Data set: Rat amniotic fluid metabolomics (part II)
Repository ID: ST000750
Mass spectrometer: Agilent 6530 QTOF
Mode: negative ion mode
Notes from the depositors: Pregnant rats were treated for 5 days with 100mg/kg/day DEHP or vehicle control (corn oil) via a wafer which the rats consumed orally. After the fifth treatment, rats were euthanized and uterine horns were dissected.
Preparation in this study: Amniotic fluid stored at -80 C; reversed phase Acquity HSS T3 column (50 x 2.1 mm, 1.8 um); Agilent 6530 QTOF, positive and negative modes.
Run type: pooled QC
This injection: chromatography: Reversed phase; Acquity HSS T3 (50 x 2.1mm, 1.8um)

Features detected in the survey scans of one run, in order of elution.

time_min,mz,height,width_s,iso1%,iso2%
25.23,268.852,9.9e2,7,-,-
25.24,842.532,2.7e3,5,-,-
25.24,904.503,1.5e3,5,62,-
25.25,972.491,1.4e3,5,54,22
25.25,910.523,1.1e3,6,56,-
25.25,183.855,1.0e3,8,-,-
25.25,284.931,9.6e2,3,-,-
25.26,675.479,1.4e3,6,-,-
25.30,574.221,1.6e3,5,47,94
25.30,584.253,1.3e3,3,-,-
25.30,586.249,1.0e3,5,-,-
25.30,920.555,1.0e3,5,42,-
25.30,303.898,9.7e2,30,-,-
25.31,149.921,1.4e3,5,-,-
25.32,780.568,1.4e3,6,43,55
25.33,858.589,2.4e3,6,49,21
25.33,362.941,1.5e3,10,39,-
25.34,726.544,2.3e3,6,41,-
25.34,871.616,2.0e3,6,55,17
25.34,794.577,1.1e3,4,-,-
25.35,173.926,4.5e3,9,-,-
25.35,304.911,1.8e3,7,-,-
25.35,173.958,2.6e3,9,-,-
25.35,793.595,2.0e3,5,-,-
25.35,207.925,1.8e3,6,-,-
25.35,231.932,1.3e3,12,-,-
25.35,924.591,1.1e3,10,64,-
25.35,948.496,9.8e2,6,52,-
25.35,886.532,9.8e2,7,-,-
25.36,856.608,3.3e3,9,56,-
25.36,818.534,2.5e3,5,50,-
25.36,880.607,1.5e3,5,-,-
25.36,880.504,1.2e3,5,46,-
25.37,698.503,1.9e3,5,53,24
25.37,852.656,1.9e3,5,55,-
25.37,843.628,1.4e3,4,-,-
25.38,842.628,2.6e3,4,52,57
25.38,602.531,2.4e3,4,37,37
25.38,939.606,1.9e3,6,48,19
25.39,938.600,2.0e3,5,-,-
25.40,230.875,1.4e3,16,-,-
25.41,278.873,1.4e3,7,-,-
25.42,508.872,9.9e2,11,-,-
25.45,796.564,1.9e3,7,54,-
25.46,874.581,2.5e3,7,53,17
25.46,269.840,1.3e3,24,-,-
25.46,942.567,1.1e3,7,56,-
25.46,936.551,1.1e3,5,-,-
25.47,830.646,1.3e3,4,-,-
25.47,195.849,1.2e3,9,-,-
25.48,414.889,1.1e3,44,-,-
25.49,798.558,1.0e3,7,49,-
25.50,776.560,2.5e3,16,50,-
25.50,215.871,1.2e3,31,-,-
25.50,260.905,1.1e3,23,-,-
25.54,466.308,4.4e3,63,36,-
25.54,230.871,2.3e3,10,-,-
25.54,249.843,1.2e3,11,-,-
25.55,260.904,1.4e3,4,-,-
25.55,278.873,1.2e3,4,-,-
25.55,278.908,1.1e3,4,-,-
25.55,191.861,2.8e3,48,-,-
25.55,135.896,1.8e3,6,-,-
25.55,199.847,1.3e3,16,-,-
25.55,284.925,9.6e2,18,-,-
25.57,840.616,1.3e3,6,57,-
25.58,232.916,1.5e3,40,-,-
25.58,287.835,1.1e3,10,-,-
25.58,414.885,9.4e2,5,-,-
25.60,744.555,3.6e3,6,47,13
25.60,812.541,9.7e2,6,47,-
25.61,829.644,2.6e3,7,61,18
25.61,215.871,9.8e2,8,-,-
25.62,197.808,2.4e3,35,-,-
25.62,207.923,1.7e3,30,-,-
25.62,278.878,1.5e3,6,-,-
25.62,226.977,1.2e3,37,-,-
25.62,271.834,1.0e3,9,-,-
25.63,199.805,1.2e3,30,-,-
25.63,192.832,9.4e2,11,-,-
25.64,822.580,2.6e3,7,47,46
25.64,794.571,1.7e3,6,-,-
25.64,968.582,1.5e3,6,67,26
25.64,362.946,1.4e3,9,-,-
25.64,174.870,1.2e3,3,-,-
25.65,900.596,3.6e3,6,52,-
25.65,138.895,2.4e3,19,-,-
25.65,195.812,2.1e3,50,-,-
25.65,962.567,1.4e3,7,66,-
25.65,184.902,1.4e3,29,-,-
25.65,890.572,1.1e3,6,68,53
25.65,918.557,1.1e3,7,58,-
25.65,268.853,1.1e3,12,-,-
25.65,269.844,1.0e3,7,-,-
25.66,289.919,1.2e3,14,-,-
25.66,428.189,1.1e3,9,33,-
25.67,174.872,1.2e3,22,-,-
25.67,882.624,1.0e3,6,-,-
25.68,125.875,1.0e3,4,-,-
25.69,651.477,2.9e3,4,45,43
25.69,180.973,9.8e2,24,-,-
25.70,847.631,1.5e3,8,-,-
25.70,923.648,3.7e3,6,-,-
25.71,985.617,1.7e3,7,66,31
25.71,941.608,1.6e3,7,72,35
25.71,991.636,1.5e3,6,53,29
25.71,913.619,1.2e3,7,55,59
25.71,231.929,1.0e3,12,-,-
25.72,845.632,3.2e3,7,56,-
25.72,328.890,1.1e3,17,-,-
25.72,805.643,9.4e2,7,-,-
25.73,924.650,2.2e3,6,-,-
25.73,278.873,1.2e3,8,-,-
25.74,184.905,1.2e3,12,-,-
25.74,774.539,9.5e2,6,54,-
25.75,189.919,9.9e2,5,-,-
25.77,776.560,1.5e3,7,41,41
25.77,232.917,1.2e3,4,-,-
25.77,627.477,1.1e3,10,39,49
25.78,395.390,1.2e3,5,-,-
25.78,215.875,1.0e3,8,-,-
25.78,189.917,1.0e3,4,-,-
25.80,268.859,1.1e3,7,-,-
25.80,260.902,1.4e3,17,-,-
25.81,218.959,1.1e3,5,-,-
25.82,372.900,1.3e3,11,-,-
25.83,201.884,2.6e3,38,-,-
25.84,269.840,9.7e2,16,-,-
25.85,246.890,1.0e3,7,-,-
25.85,158.895,9.4e2,6,-,-
25.85,482.874,9.4e2,37,-,-
25.85,132.868,2.4e3,6,-,-
25.85,245.892,1.0e3,11,-,-
25.86,289.831,1.1e3,21,-,-
25.87,248.964,1.8e3,15,-,-
25.87,218.954,1.1e3,8,-,-
25.89,285.878,1.2e3,10,-,-
25.89,858.623,1.0e3,8,-,-
25.90,195.850,1.1e3,15,-,-
25.93,189.915,1.1e3,9,-,-
25.94,137.894,1.2e3,44,-,-
25.94,270.850,9.4e2,11,-,-
25.95,268.858,9.9e2,4,-,-
25.95,914.604,4.1e3,5,63,-
25.95,828.658,2.6e3,5,55,24
25.96,818.629,3.0e3,6,61,50
25.96,368.889,9.8e2,23,-,-
25.98,259.872,1.8e3,24,-,-
25.98,260.901,1.5e3,10,-,-
25.98,414.888,1.1e3,63,-,-
25.99,132.869,2.3e3,36,-,-
26.00,695.504,1.1e3,6,-,-
26.02,724.520,1.7e3,5,52,26
26.02,218.959,1.1e3,13,-,-
26.03,628.544,1.2e3,4,59,47
26.03,195.849,1.1e3,6,-,-
26.06,232.914,1.5e3,20,-,-
26.07,248.966,1.4e3,3,-,-
26.08,844.648,3.9e3,6,53,52
26.08,854.674,3.2e3,6,63,34
26.08,260.900,1.5e3,12,-,-
26.08,158.892,9.6e2,22,-,-
26.09,215.873,1.0e3,36,-,-
26.10,778.575,3.3e3,6,45,19
26.10,728.562,1.8e3,6,-,-
26.11,508.873,1.0e3,30,-,-
26.12,291.788,1.2e3,26,-,-
26.12,729.563,1.0e3,6,-,-
26.13,245.893,1.3e3,29,-,-
26.13,174.874,1.1e3,15,-,-
26.13,293.785,9.8e2,5,-,-
26.16,857.678,1.3e3,11,76,-
26.16,271.836,1.2e3,34,-,-
26.16,857.669,1.3e3,5,79,-
26.17,222.842,1.1e3,11,-,-
26.17,268.857,1.0e3,5,-,-
26.18,195.814,1.2e3,7,-,-
26.19,218.956,1.0e3,7,-,-
26.19,162.932,9.4e2,54,-,-
26.21,249.843,2.1e3,42,-,-
26.21,232.914,1.5e3,2,-,-
26.21,287.834,1.4e3,9,-,-
26.22,378.919,1.4e3,17,-,-
26.23,298.862,1.2e3,23,-,-
26.23,218.960,1.0e3,13,-,-
26.24,227.797,9.8e2,7,-,-
26.25,158.893,1.1e3,21,-,-
26.26,231.870,1.9e3,19,-,-
26.27,285.877,1.3e3,30,-,-
26.28,287.837,1.7e3,42,-,-
26.29,284.878,4.8e3,41,-,-
26.29,509.306,1.0e3,18,-,-
26.30,271.837,1.3e3,65,-,-
26.30,291.788,1.2e3,10,-,-
26.31,195.847,1.1e3,4,-,-
26.31,293.783,1.1e3,43,-,-
26.32,159.949,1.4e3,8,-,-
26.32,218.957,1.2e3,19,-,-
26.32,289.832,1.2e3,12,-,-
26.32,245.893,1.2e3,13,-,-
